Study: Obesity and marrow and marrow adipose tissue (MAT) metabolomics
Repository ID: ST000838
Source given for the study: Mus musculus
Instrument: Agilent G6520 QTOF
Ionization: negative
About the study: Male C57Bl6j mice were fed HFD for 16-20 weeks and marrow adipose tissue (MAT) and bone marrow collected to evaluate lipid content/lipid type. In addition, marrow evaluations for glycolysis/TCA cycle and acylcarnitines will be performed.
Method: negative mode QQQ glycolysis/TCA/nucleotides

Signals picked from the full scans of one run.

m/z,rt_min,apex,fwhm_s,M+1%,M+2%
272.887,5.03,9.9e2,26,-,-
173.043,5.03,7.7e2,13,-,-
289.101,5.03,7.2e2,12,-,-
486.252,5.05,9.1e2,22,-,-
136.937,5.05,8.7e2,18,-,-
262.066,5.05,7.3e2,14,-,-
326.027,5.07,1.1e3,7,-,-
346.093,5.07,7.5e2,21,-,-
513.290,5.07,7.3e2,37,-,-
195.035,5.08,8.6e2,32,-,-
529.291,5.08,8.4e2,41,-,-
461.272,5.08,6.8e2,8,-,-
291.104,5.12,7.0e2,18,-,-
275.109,5.13,8.5e2,11,-,-
587.351,5.15,8.1e2,31,-,-
338.899,5.15,8.0e2,63,-,-
250.046,5.17,1.1e3,7,-,-
503.274,5.17,8.4e2,40,-,-
141.019,5.18,6.9e2,32,-,-
388.137,5.20,1.0e3,22,-,-
276.935,5.22,8.2e2,61,-,-
461.264,5.22,7.2e2,6,-,-
317.095,5.23,8.5e2,20,-,-
318.064,5.25,9.1e2,13,-,-
209.068,5.27,1.3e3,57,-,-
331.104,5.27,1.1e3,10,-,-
489.279,5.30,9.0e2,8,-,-
253.220,5.33,7.8e2,28,-,-
291.100,5.35,6.7e2,12,-,-
269.248,5.37,8.6e2,40,-,-
272.887,5.38,1.1e3,32,-,-
251.035,5.38,7.2e2,18,-,-
259.923,5.40,9.8e2,61,-,-
119.024,5.40,9.8e2,12,-,-
372.138,5.40,8.5e2,40,-,-
415.182,5.40,7.9e2,22,-,-
325.186,5.42,9.4e2,22,-,-
290.909,5.43,1.1e3,7,-,-
211.065,5.43,7.7e2,9,-,-
365.890,5.43,7.2e2,40,-,-
